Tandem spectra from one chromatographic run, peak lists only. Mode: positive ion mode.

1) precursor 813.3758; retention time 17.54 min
[132.1031,6]; [133.1016,6]; [136.0756,13]; [147.0762,8]; [203.1034,8]; [228.1323,5]; [231.1716,7]; [244.1297,100]; [245.1324,16]; [274.1029,6]; [284.1626,9]; [353.2321,6]; [355.1553,7]; [389.1833,9]; [415.2549,10]; [415.7007,5]; [416.2727,7]; [429.2041,8]; [429.7246,7]; [437.7697,6]; [486.2360,7]; [502.2876,14]; [565.2910,10]; [571.2710,18]; [586.2992,7]; [614.2896,9]; [632.2994,7]; [713.8676,6]

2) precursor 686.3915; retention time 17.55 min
[120.0811,12]; [169.1348,10]; [187.1456,10]; [189.0676,9]; [197.1284,22]; [217.0769,9]; [227.1022,9]; [229.1547,100]; [230.1600,23]; [233.1717,14]; [235.0920,11]; [244.0932,52]; [245.0913,12]; [301.1198,13]; [317.1451,11]; [318.1811,16]; [319.1795,10]; [327.1303,82]; [328.1316,18]; [342.2377,16]; [345.1396,76]; [346.1412,16]; [412.2215,14]; [414.2027,9]; [430.2323,9]; [440.2133,48]; [441.2127,21]; [458.2222,16]

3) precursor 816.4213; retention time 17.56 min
[101.0703,7]; [132.1049,9]; [136.0759,23]; [147.0723,13]; [211.1436,11]; [226.1181,18]; [227.1035,9]; [231.1673,16]; [244.1289,100]; [245.1307,15]; [346.2049,9]; [355.1660,8]; [361.1994,9]; [372.1864,13]; [389.1755,23]; [415.2524,22]; [416.2559,8]; [429.2184,12]; [429.7180,10]; [474.2871,7]; [486.2308,8]; [502.2768,11]; [571.2705,7]; [572.2852,8]; [666.2668,10]; [666.3030,7]; [684.3632,7]; [814.4539,7]

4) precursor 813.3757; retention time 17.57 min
[116.0731,9]; [136.0743,21]; [137.0796,10]; [166.0874,13]; [185.0852,8]; [204.0955,9]; [219.1476,9]; [231.1695,13]; [244.1287,100]; [245.1343,24]; [245.1936,8]; [262.1465,10]; [263.1356,11]; [292.0889,11]; [293.1245,10]; [344.1541,9]; [354.1707,8]; [389.1820,20]; [392.1920,8]; [415.2593,19]; [429.2055,22]; [502.2882,12]; [510.7429,8]; [535.2614,10]; [614.2901,14]; [667.3179,8]; [668.3300,9]; [810.3589,10]

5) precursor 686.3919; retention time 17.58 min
[120.0793,19]; [129.1005,13]; [133.0604,17]; [169.1369,20]; [187.1466,13]; [190.0708,15]; [197.1300,17]; [198.1334,13]; [215.1355,16]; [228.1351,27]; [229.1147,14]; [229.1538,91]; [231.1679,19]; [244.0921,40]; [245.0990,15]; [317.1418,16]; [318.1911,15]; [327.1288,100]; [328.1325,21]; [330.1659,16]; [342.2405,21]; [345.1405,100]; [346.1470,27]; [387.2311,15]; [426.2369,15]; [440.2138,36]; [441.2065,17]; [458.2235,19]

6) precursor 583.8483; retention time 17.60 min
[118.0843,36]; [172.1090,19]; [189.1239,100]; [190.1263,12]; [200.1031,57]; [201.1057,12]; [212.1011,19]; [215.1399,15]; [229.1540,12]; [299.1696,22]; [300.1534,18]; [313.1868,12]; [314.1447,12]; [317.1815,41]; [325.1496,17]; [325.1823,35]; [327.2027,15]; [342.1777,13]; [371.2292,13]; [398.2372,13]; [413.2128,44]; [425.7422,21]; [453.2444,28]; [498.3052,18]; [509.2693,12]; [524.2850,14]; [526.2977,61]; [527.3027,20]

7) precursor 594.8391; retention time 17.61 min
[118.0856,21]; [120.0793,13]; [129.1038,10]; [172.1089,14]; [183.0762,21]; [183.1106,10]; [187.0704,11]; [189.1230,43]; [190.1290,10]; [200.1031,100]; [201.1064,14]; [214.1226,13]; [215.1365,23]; [230.1183,10]; [257.1255,19]; [285.1534,11]; [299.1744,13]; [302.1885,10]; [314.1506,13]; [340.1667,14]; [385.2240,10]; [396.1889,15]; [413.2155,23]; [500.7585,15]; [526.2938,25]; [527.2999,19]; [536.2809,15]; [548.2800,15]

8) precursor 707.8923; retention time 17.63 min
[116.0711,15]; [118.0835,15]; [200.1026,11]; [201.1220,15]; [215.1407,19]; [229.1520,13]; [231.1730,52]; [267.1400,12]; [274.0897,11]; [277.1566,13]; [302.1709,15]; [313.1888,13]; [371.2265,14]; [384.1682,11]; [412.1449,20]; [415.2536,100]; [416.2607,18]; [429.2588,12]; [430.1525,18]; [431.1503,13]; [445.2428,11]; [509.3014,13]; [525.2856,12]; [526.2947,26]; [562.3220,21]; [564.3275,12]; [584.2980,21]; [593.2996,12]

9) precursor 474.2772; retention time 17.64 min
[104.0534,27]; [118.0857,18]; [120.0801,15]; [129.1031,21]; [130.0866,17]; [136.0750,79]; [147.1129,39]; [159.0910,12]; [166.0874,12]; [200.1409,17]; [201.1228,11]; [213.1593,15]; [215.1383,100]; [216.1428,23]; [229.1168,17]; [229.1541,27]; [231.1707,14]; [233.1649,12]; [251.1053,14]; [253.1679,15]; [278.1516,60]; [279.0968,21]; [279.1541,15]; [365.1774,12]; [380.1539,11]; [385.2220,11]; [391.2344,23]; [426.3177,14]

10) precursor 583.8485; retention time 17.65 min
[118.0859,25]; [183.0789,24]; [189.1231,100]; [190.1249,16]; [200.1024,90]; [212.1013,21]; [215.1389,78]; [216.1419,17]; [242.1518,20]; [285.1535,17]; [299.1688,38]; [300.1566,20]; [313.1853,23]; [317.1828,40]; [325.1883,33]; [371.2309,25]; [385.2189,20]; [396.1908,16]; [398.2372,27]; [413.2173,60]; [415.2650,18]; [438.2323,22]; [438.2733,17]; [453.2452,41]; [524.2805,22]; [526.2974,56]; [527.3023,28]; [566.3348,19]

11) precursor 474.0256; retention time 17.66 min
[120.0806,13]; [129.1032,10]; [130.0867,16]; [136.0764,54]; [137.0772,8]; [147.1105,20]; [155.1165,7]; [157.1012,9]; [169.1338,9]; [200.1388,9]; [213.1584,11]; [215.1382,100]; [216.1390,10]; [228.1364,9]; [229.1147,16]; [229.1513,8]; [231.1664,9]; [233.1604,16]; [243.1380,9]; [244.1399,9]; [245.1853,10]; [251.1087,8]; [261.1582,10]; [278.1531,28]; [279.1493,9]; [292.1981,12]; [296.2015,8]; [391.2348,12]

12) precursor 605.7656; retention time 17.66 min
[133.0871,10]; [136.0780,4]; [165.0526,5]; [171.1088,6]; [182.0831,5]; [189.1209,8]; [217.1185,4]; [226.1154,4]; [229.1167,7]; [229.1549,100]; [230.1562,20]; [233.1508,5]; [250.1231,5]; [263.1402,21]; [314.2176,5]; [328.2181,4]; [329.1565,4]; [344.1716,4]; [353.2320,5]; [358.1569,5]; [417.2336,4]; [441.2719,5]; [591.3524,9]

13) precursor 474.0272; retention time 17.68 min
[129.1016,8]; [130.0865,9]; [136.0750,30]; [147.1113,10]; [188.0680,9]; [200.1398,9]; [201.1214,9]; [213.1612,9]; [215.1396,100]; [216.1365,8]; [217.1332,10]; [227.1754,9]; [228.1298,12]; [229.1168,11]; [229.1580,12]; [233.1640,13]; [245.1270,14]; [245.1865,14]; [253.1651,11]; [261.1550,9]; [271.1995,8]; [278.1526,13]; [279.0908,8]; [362.2055,8]; [385.2104,8]; [391.2379,9]; [400.2033,11]; [454.3304,10]

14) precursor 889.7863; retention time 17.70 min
[136.0751,4]; [147.0761,4]; [226.1156,5]; [244.1292,100]; [245.1323,15]; [246.1355,4]; [355.1620,11]; [356.1673,5]; [374.2070,5]; [389.1867,7]; [429.2194,5]; [429.7123,7]; [441.1735,5]; [565.3024,6]; [614.2964,6]; [857.4142,8]

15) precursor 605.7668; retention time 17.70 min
[118.0862,4]; [120.0805,11]; [129.1066,4]; [189.1243,5]; [199.1827,4]; [201.1202,6]; [215.1408,7]; [217.1174,5]; [223.1402,5]; [227.1073,6]; [229.1544,100]; [230.1564,14]; [243.1366,4]; [263.1405,20]; [264.1387,5]; [344.1771,6]; [362.1923,6]; [377.2288,4]; [541.2182,6]

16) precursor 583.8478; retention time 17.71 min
[101.0702,10]; [118.0859,9]; [120.0804,14]; [143.1173,8]; [166.0863,10]; [169.1064,6]; [173.1280,10]; [183.0767,13]; [189.1219,20]; [200.1032,13]; [201.1213,16]; [215.1394,100]; [216.1501,8]; [229.1193,7]; [229.1528,13]; [247.1418,9]; [258.1467,17]; [265.1226,6]; [299.1740,11]; [343.2340,16]; [346.1449,13]; [357.1837,7]; [371.2277,31]; [396.1876,7]; [413.2125,11]; [453.2459,10]; [524.2925,7]; [526.2928,11]

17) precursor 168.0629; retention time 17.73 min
[89.0405,4]; [91.0554,6]; [98.9581,4]; [100.1383,5]; [103.0539,5]; [114.0473,6]; [115.0536,100]; [116.0614,67]; [117.0609,14]; [117.9485,4]; [118.0659,9]; [119.0696,5]; [120.0892,5]; [125.0146,7]; [127.0099,11]; [128.0628,6]; [130.0651,5]; [132.0800,27]; [138.0091,17]; [140.0095,5]; [141.0095,5]; [142.0218,4]; [143.0607,8]; [149.0154,7]; [151.0211,5]; [152.0307,8]; [153.0352,7]; [154.0461,4]

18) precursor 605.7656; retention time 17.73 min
[120.0790,8]; [183.1213,6]; [183.1494,8]; [197.1262,7]; [201.1269,6]; [215.1386,12]; [229.1171,6]; [229.1540,100]; [230.0791,16]; [230.1567,11]; [243.1335,8]; [247.1355,6]; [257.1615,8]; [263.1399,28]; [264.1443,9]; [269.1290,6]; [277.1191,8]; [300.1884,6]; [310.6636,6]; [314.2049,7]; [318.1688,7]; [344.1797,8]; [359.1681,7]; [362.1724,11]; [383.0988,5]; [395.1953,6]; [399.6961,5]; [442.6916,7]

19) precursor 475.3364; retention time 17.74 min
[104.0535,21]; [119.0479,26]; [120.0812,74]; [121.0816,19]; [129.0672,22]; [129.1006,32]; [132.0998,25]; [136.0744,44]; [155.1176,29]; [173.1307,17]; [177.1312,18]; [183.1160,19]; [183.1482,18]; [199.1781,23]; [200.1412,47]; [201.1264,28]; [215.1382,100]; [216.1423,20]; [217.1366,19]; [219.1466,27]; [228.1344,26]; [229.1201,23]; [233.1613,33]; [243.1314,21]; [251.1035,19]; [253.1629,43]; [270.1884,34]; [278.1483,24]

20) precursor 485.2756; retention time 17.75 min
[103.0519,4]; [110.0714,4]; [120.0804,28]; [121.0842,8]; [129.0659,5]; [129.1023,6]; [132.1013,52]; [155.0842,5]; [165.0555,5]; [166.0880,4]; [168.0565,8]; [183.1132,5]; [186.0677,5]; [197.1291,100]; [198.1306,10]; [199.1807,9]; [200.1379,6]; [201.1245,5]; [207.1109,5]; [212.1043,4]; [215.1389,5]; [225.1224,11]; [243.1343,61]; [244.1389,16]; [268.1742,4]; [320.0827,4]; [338.0972,23]; [338.1569,5]

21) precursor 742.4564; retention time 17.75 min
[183.1490,18]; [185.1663,15]; [187.1078,10]; [197.1293,14]; [211.1428,58]; [213.1575,23]; [215.1014,10]; [215.1393,12]; [229.1560,10]; [243.1382,11]; [282.2206,34]; [283.2236,11]; [310.2125,97]; [311.2163,33]; [312.1530,42]; [313.1634,14]; [318.2054,23]; [395.2983,15]; [397.2381,10]; [423.2964,46]; [425.2377,65]; [426.2450,22]; [524.3060,100]; [525.3130,30]; [526.3197,13]; [528.3392,90]; [529.3417,26]; [637.4026,12]

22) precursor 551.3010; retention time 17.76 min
[110.0705,13]; [115.0862,13]; [115.9645,14]; [120.0802,47]; [129.1019,13]; [130.1047,14]; [136.0768,18]; [141.0685,13]; [143.1199,12]; [159.0903,15]; [166.0851,22]; [171.1113,10]; [186.1251,13]; [189.1275,12]; [197.1288,11]; [201.1220,100]; [202.1257,11]; [205.0967,11]; [214.1182,11]; [229.1192,34]; [229.1531,12]; [243.1081,13]; [263.1034,13]; [271.1047,12]; [297.1576,12]; [306.1460,48]; [307.1470,22]; [376.1803,11]

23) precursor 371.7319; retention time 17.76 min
[106.0504,24]; [120.0812,8]; [127.0875,8]; [142.0874,15]; [143.1779,6]; [183.1489,73]; [184.1518,11]; [185.1652,10]; [187.1068,84]; [188.1076,14]; [188.1467,6]; [197.1310,12]; [211.1435,100]; [212.1468,26]; [213.1597,6]; [215.1031,25]; [219.1369,10]; [231.1133,8]; [241.1649,6]; [249.1210,6]; [266.0634,6]; [269.1526,6]; [282.2196,11]; [294.1500,8]; [296.1512,6]; [310.2133,25]; [311.2166,10]; [312.1542,41]

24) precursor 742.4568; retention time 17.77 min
[183.1486,9]; [187.1060,10]; [197.1270,6]; [211.1426,44]; [213.1597,12]; [215.1019,8]; [282.2159,11]; [310.2112,100]; [311.2151,24]; [312.1553,28]; [313.1564,8]; [318.2002,12]; [328.1749,7]; [397.2416,11]; [423.2955,30]; [424.2961,11]; [425.2400,65]; [426.2434,15]; [492.3206,6]; [496.3080,9]; [524.3073,70]; [525.3124,27]; [526.3060,11]; [528.3381,52]; [529.3428,12]; [530.3470,10]; [538.3189,8]; [637.3882,18]

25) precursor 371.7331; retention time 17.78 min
[106.0494,23]; [116.0722,4]; [120.0802,14]; [127.0876,8]; [142.0871,7]; [146.1069,4]; [166.0907,4]; [169.0987,4]; [170.0830,5]; [183.1486,63]; [184.1487,5]; [185.1662,12]; [187.1078,54]; [211.1437,100]; [212.1475,20]; [213.1584,5]; [215.1034,7]; [216.1034,4]; [219.1325,8]; [283.2291,5]; [284.1587,4]; [310.2101,21]; [311.2155,8]; [312.1546,23]; [328.1855,5]

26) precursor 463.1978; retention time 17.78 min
[102.0529,13]; [120.0807,100]; [121.0818,13]; [129.1015,14]; [130.0500,12]; [132.1018,11]; [141.0663,24]; [157.0662,8]; [166.0850,50]; [167.0886,11]; [168.0531,8]; [169.0597,13]; [170.0621,16]; [187.0711,20]; [189.0742,8]; [192.0850,8]; [201.1191,17]; [203.0817,9]; [207.1144,18]; [226.1152,9]; [231.1126,29]; [233.1649,8]; [265.1354,10]; [277.1192,14]; [298.0794,8]; [331.1682,8]; [405.2533,11]; [428.2336,8]

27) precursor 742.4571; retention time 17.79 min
[183.1485,19]; [211.1441,52]; [212.1464,12]; [213.1627,8]; [215.1010,11]; [243.1287,6]; [282.2181,15]; [310.2119,100]; [311.2156,12]; [312.1552,28]; [312.2159,9]; [318.2014,10]; [395.2982,11]; [397.2450,6]; [423.2966,35]; [424.2977,13]; [425.2404,70]; [426.2412,14]; [496.3122,16]; [497.3151,6]; [524.3077,66]; [525.3110,24]; [526.3130,6]; [528.3379,66]; [529.3436,22]; [538.3212,6]; [637.3913,12]; [638.3956,6]

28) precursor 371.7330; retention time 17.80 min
[106.0500,20]; [116.0717,4]; [120.0795,8]; [132.1015,6]; [142.0856,15]; [183.1495,64]; [184.1533,10]; [185.1618,9]; [187.1081,69]; [188.1106,7]; [211.1440,100]; [212.1481,11]; [213.1567,8]; [215.1027,7]; [219.1345,6]; [282.2174,16]; [310.2105,34]; [312.1554,38]; [313.1558,4]

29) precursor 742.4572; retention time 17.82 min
[183.1482,16]; [187.1061,8]; [211.1439,51]; [212.1456,8]; [213.1600,10]; [215.1030,7]; [228.1714,6]; [282.2187,11]; [310.2124,100]; [311.2167,19]; [312.1541,37]; [318.2018,12]; [395.3006,8]; [397.2442,18]; [407.2262,7]; [423.2968,32]; [424.2949,8]; [425.2398,74]; [426.2407,9]; [496.3129,15]; [497.3101,9]; [524.3085,74]; [525.3101,24]; [526.3140,8]; [528.3397,75]; [529.3395,24]; [530.3531,6]; [637.3914,16]

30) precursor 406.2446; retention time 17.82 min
[102.0542,16]; [116.0704,14]; [120.0816,40]; [127.0863,56]; [132.1015,100]; [133.1012,20]; [143.1232,16]; [155.0818,63]; [156.0851,14]; [166.0874,16]; [169.1343,34]; [195.1527,31]; [197.1269,20]; [199.0750,13]; [212.1376,15]; [215.1384,18]; [217.0827,18]; [230.1133,13]; [235.1099,14]; [239.1007,13]; [245.1873,14]; [252.1339,44]; [266.1848,15]; [269.1637,13]; [284.1230,19]; [298.1394,16]; [343.1992,14]; [351.2102,17]

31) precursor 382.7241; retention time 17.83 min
[96.0838,6]; [106.0511,11]; [116.0367,7]; [117.0756,7]; [121.0838,8]; [127.0861,14]; [129.1020,7]; [130.0887,7]; [142.0861,15]; [143.0851,7]; [169.0990,20]; [170.0793,10]; [183.1495,15]; [187.1073,100]; [201.1232,8]; [209.0907,11]; [211.1440,10]; [211.1746,7]; [215.0973,7]; [257.0849,7]; [272.0493,7]; [277.1193,8]; [310.2104,15]; [312.1677,7]; [322.1635,7]; [326.1676,13]; [350.2078,8]; [353.2093,7]

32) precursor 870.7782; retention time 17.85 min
[115.0857,9]; [136.0739,11]; [182.0811,30]; [183.0820,8]; [226.1213,31]; [244.1283,37]; [245.1297,14]; [279.1330,19]; [333.6946,9]; [346.2139,7]; [356.1566,9]; [356.1935,8]; [374.2022,17]; [389.1776,16]; [390.1640,8]; [407.1908,100]; [408.1973,28]; [409.1992,9]; [510.7391,12]; [511.2425,14]; [535.2492,13]; [551.2811,10]; [565.2916,9]; [614.2913,22]; [615.2943,8]; [657.3224,7]; [666.2957,8]; [795.3875,9]

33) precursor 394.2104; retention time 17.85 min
[88.0378,10]; [108.9982,5]; [110.0733,7]; [115.0486,5]; [120.0795,54]; [124.0738,8]; [131.0463,5]; [133.0593,10]; [136.0731,8]; [138.0925,5]; [141.1018,34]; [142.0897,10]; [155.0767,8]; [156.1020,47]; [165.0767,7]; [166.0836,37]; [177.0094,7]; [181.0548,6]; [183.1117,13]; [184.0995,16]; [201.1232,100]; [202.1254,14]; [210.1473,5]; [212.1622,5]; [267.1137,7]; [281.0483,5]; [327.0960,5]; [366.1452,5]

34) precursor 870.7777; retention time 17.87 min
[136.0756,25]; [182.0834,11]; [183.0848,7]; [211.1454,8]; [226.1165,34]; [244.1288,29]; [279.1311,13]; [293.1183,7]; [310.1337,6]; [346.1954,7]; [355.1656,14]; [374.2060,11]; [389.1820,17]; [407.1936,100]; [408.1947,22]; [409.2008,7]; [410.1995,6]; [420.2042,11]; [486.2223,6]; [510.7391,14]; [511.2430,16]; [511.7429,6]; [536.2574,8]; [538.2169,8]; [565.3076,6]; [614.2937,17]; [615.2867,11]; [666.2758,7]

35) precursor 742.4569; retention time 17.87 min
[173.1275,9]; [183.1491,29]; [187.1069,12]; [211.1434,69]; [212.1469,13]; [213.1572,21]; [282.2154,23]; [283.2201,17]; [300.1533,12]; [310.2123,100]; [311.2172,28]; [312.1539,51]; [313.1545,9]; [318.1993,10]; [395.3046,12]; [397.2461,10]; [423.2970,52]; [424.2965,12]; [425.2394,87]; [426.2443,10]; [496.3133,18]; [524.3093,60]; [525.3127,43]; [528.3387,84]; [529.3431,28]; [538.3273,17]; [637.3939,17]; [638.4024,10]

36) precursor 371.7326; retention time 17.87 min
[106.0490,37]; [116.0694,18]; [119.0522,8]; [120.0819,10]; [127.0866,10]; [132.1024,7]; [142.0863,11]; [156.1010,8]; [169.1044,8]; [170.0798,9]; [183.1492,66]; [184.1579,19]; [187.1068,100]; [188.1111,9]; [211.1445,88]; [212.1504,26]; [213.1607,10]; [215.1012,14]; [228.1698,14]; [231.1112,10]; [253.1442,8]; [282.2222,14]; [284.0896,8]; [284.1613,11]; [310.2117,32]; [312.1563,40]; [313.1645,10]; [326.1895,8]

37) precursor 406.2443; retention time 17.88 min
[102.0558,17]; [120.0808,51]; [127.0870,35]; [132.1014,100]; [133.1062,13]; [143.1137,13]; [146.0685,13]; [155.0810,49]; [165.0537,25]; [166.0843,24]; [169.1319,28]; [197.1271,23]; [215.1345,17]; [217.0787,18]; [229.1177,15]; [230.1088,16]; [245.1857,31]; [252.1334,75]; [263.1353,12]; [266.1854,26]; [270.1671,15]; [282.0025,12]; [284.1590,27]; [294.1808,36]; [323.2089,34]; [330.1654,12]; [332.2001,13]; [353.1397,12]

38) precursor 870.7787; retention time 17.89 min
[136.0755,10]; [182.0797,12]; [183.0813,5]; [226.1178,23]; [244.1299,7]; [279.1293,10]; [310.1384,6]; [355.1626,8]; [374.2077,8]; [389.1802,16]; [390.1685,10]; [407.1919,100]; [408.1927,28]; [409.1977,9]; [502.7449,6]; [510.7392,7]; [511.2401,14]; [535.2490,9]; [614.2953,13]; [666.2775,8]; [713.8951,5]; [729.3649,5]; [795.3672,8]; [862.4119,10]

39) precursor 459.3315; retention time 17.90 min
[120.0802,38]; [129.1039,18]; [130.0641,12]; [132.1008,46]; [141.1386,13]; [169.1386,14]; [173.1308,15]; [185.1635,20]; [187.1078,23]; [187.1441,51]; [188.1415,11]; [199.1798,100]; [200.1845,24]; [201.1232,29]; [201.1864,13]; [215.0998,12]; [215.1375,58]; [225.1697,15]; [227.1745,63]; [228.1766,12]; [231.1702,11]; [233.1483,65]; [243.1367,22]; [244.1329,12]; [245.1836,13]; [270.1912,11]; [328.2235,17]; [389.2687,12]

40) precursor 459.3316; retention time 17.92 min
[103.0540,15]; [110.0704,20]; [120.0797,51]; [132.1023,55]; [142.1242,15]; [181.1117,12]; [187.1077,15]; [187.1463,42]; [188.1468,22]; [189.1221,14]; [197.1258,12]; [199.1790,100]; [200.1872,14]; [201.1225,24]; [215.1402,54]; [227.1746,36]; [233.1489,72]; [234.1530,14]; [243.1315,14]; [252.1330,11]; [263.1385,11]; [282.2228,12]; [294.1768,10]; [299.1695,10]; [328.2244,25]; [389.2654,14]; [417.1851,10]; [435.1939,10]

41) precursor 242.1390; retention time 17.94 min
[60.8991,5]; [115.0538,46]; [116.0625,31]; [117.0579,10]; [130.0661,5]; [130.0820,4]; [132.0813,7]; [132.9432,5]; [133.0625,4]; [133.0870,16]; [134.0827,5]; [139.0872,4]; [140.0244,11]; [143.0622,6]; [149.0340,4]; [151.0303,39]; [153.0317,5]; [155.0290,5]; [168.0572,100]; [169.0035,4]; [169.0585,18]; [170.0550,19]; [185.9515,4]; [201.0260,4]

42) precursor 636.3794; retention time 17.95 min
[102.0554,16]; [120.0801,15]; [121.0847,13]; [132.1024,23]; [136.0756,40]; [137.0750,11]; [166.0902,12]; [185.1648,100]; [186.1702,12]; [213.1588,92]; [214.1607,24]; [215.1347,11]; [230.1114,27]; [243.1319,26]; [247.1079,28]; [265.1169,46]; [275.1021,17]; [293.1111,17]; [295.1634,93]; [342.2031,72]; [343.2046,26]; [358.1597,11]; [391.1602,14]; [406.2006,32]; [407.2096,11]; [477.2724,11]; [505.2594,12]; [506.2847,12]

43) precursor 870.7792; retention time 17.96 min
[136.0754,19]; [182.0796,31]; [183.0846,7]; [183.1481,18]; [198.1240,10]; [226.1209,13]; [279.1342,18]; [310.1421,12]; [374.2059,12]; [389.1796,10]; [407.1921,100]; [408.1935,35]; [409.1927,10]; [420.7132,7]; [510.7455,12]; [511.2384,8]; [521.2603,11]; [538.2269,8]; [557.3002,9]; [607.8210,8]; [614.2888,21]; [615.2925,8]; [649.2551,8]; [666.2731,15]; [667.2891,10]; [713.8562,8]; [728.3579,9]; [866.4126,10]

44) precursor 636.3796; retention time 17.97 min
[102.0518,11]; [110.0719,15]; [120.0835,16]; [129.1040,13]; [132.1018,43]; [136.0765,14]; [159.0918,18]; [172.1154,13]; [173.1295,13]; [185.1632,78]; [187.1077,33]; [213.1599,100]; [214.1603,21]; [215.1397,21]; [217.1319,14]; [230.1145,22]; [243.1323,17]; [247.1079,15]; [263.1351,17]; [265.1148,35]; [293.1140,24]; [295.1638,63]; [296.1667,18]; [325.1931,11]; [342.2018,63]; [343.2054,33]; [406.1942,11]; [477.2699,11]

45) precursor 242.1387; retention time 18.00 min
[115.0547,40]; [116.0618,28]; [117.0326,4]; [117.0618,8]; [125.0092,4]; [130.9860,4]; [132.0801,14]; [133.0876,14]; [139.0310,7]; [143.0583,9]; [146.0421,5]; [149.0146,5]; [151.0304,19]; [152.0329,8]; [153.0327,7]; [168.0569,100]; [169.0589,11]; [170.0536,22]; [171.0620,6]; [194.0878,5]; [209.0623,4]

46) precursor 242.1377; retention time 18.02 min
[61.9102,5]; [105.0698,5]; [108.0807,5]; [114.9045,5]; [115.0537,49]; [116.0619,81]; [117.0631,29]; [118.0673,9]; [125.0198,5]; [127.0354,6]; [132.0817,13]; [133.0854,18]; [134.8850,5]; [142.0265,5]; [143.0590,8]; [151.0320,33]; [152.0322,6]; [153.0304,10]; [154.0363,6]; [168.0577,100]; [169.0587,18]; [170.0527,35]; [176.9963,5]; [194.0823,4]; [195.0918,4]; [197.0416,5]; [198.0884,5]; [211.0881,6]

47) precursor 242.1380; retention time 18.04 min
[115.0545,31]; [116.0615,32]; [117.0632,6]; [126.0258,4]; [131.0712,6]; [132.0816,12]; [133.0873,10]; [143.0583,9]; [151.0303,20]; [153.0320,16]; [168.0570,100]; [169.0622,5]; [170.0529,12]

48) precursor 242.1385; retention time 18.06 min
[115.0546,39]; [116.0618,71]; [117.0593,6]; [121.0278,5]; [131.0733,5]; [132.0812,7]; [133.0886,17]; [143.0603,9]; [151.0299,19]; [152.0302,8]; [153.0319,15]; [168.0575,100]; [169.0606,17]; [170.0549,31]; [171.0576,5]

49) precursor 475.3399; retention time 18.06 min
[101.0695,19]; [104.0493,27]; [120.0807,100]; [132.1009,19]; [136.0791,29]; [147.1180,19]; [166.0877,36]; [167.0834,19]; [179.0893,29]; [195.1501,34]; [200.1389,29]; [201.1265,45]; [205.0999,36]; [206.0920,19]; [209.0925,23]; [216.0972,28]; [225.8762,19]; [229.1535,57]; [240.1317,26]; [241.0807,45]; [252.7616,19]; [263.1416,29]; [264.1425,26]; [269.1517,22]; [300.1538,20]; [328.1685,19]; [366.2481,24]; [367.0894,21]

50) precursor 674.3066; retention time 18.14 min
[104.0542,11]; [120.0812,24]; [166.0850,56]; [185.0901,11]; [185.1635,10]; [206.1008,21]; [213.0875,21]; [231.0969,39]; [249.1223,12]; [251.1209,82]; [252.1250,24]; [263.1384,85]; [264.1420,19]; [265.1448,10]; [267.1340,52]; [277.1185,31]; [279.1162,100]; [280.1176,18]; [323.1669,37]; [324.1761,13]; [360.1544,17]; [378.1650,32]; [396.1751,12]; [408.1595,33]; [409.1611,16]; [492.1976,12]; [509.2081,11]; [533.3098,10]

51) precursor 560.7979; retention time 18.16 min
[120.0789,13]; [132.1021,100]; [133.1053,9]; [136.0770,12]; [166.0853,9]; [173.1310,9]; [213.0852,10]; [223.1075,99]; [224.1074,12]; [225.1168,10]; [229.1554,10]; [231.1707,48]; [242.1451,13]; [251.1019,54]; [252.1024,11]; [287.1382,15]; [301.1150,9]; [316.1472,14]; [380.1454,85]; [381.1501,24]; [398.1675,47]; [399.1675,12]; [467.1867,9]; [480.2128,10]; [493.2303,22]; [494.2299,10]; [497.2326,16]; [513.2604,9]

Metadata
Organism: Homo sapiens
Acquired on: maXis
Clinical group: cystic fibrosis
Material: sputum
Method: maXis instrument, HPLC
Title: CF sputum HPLC CF v non-CF maxis
Keywords: Cystic Fibrosis
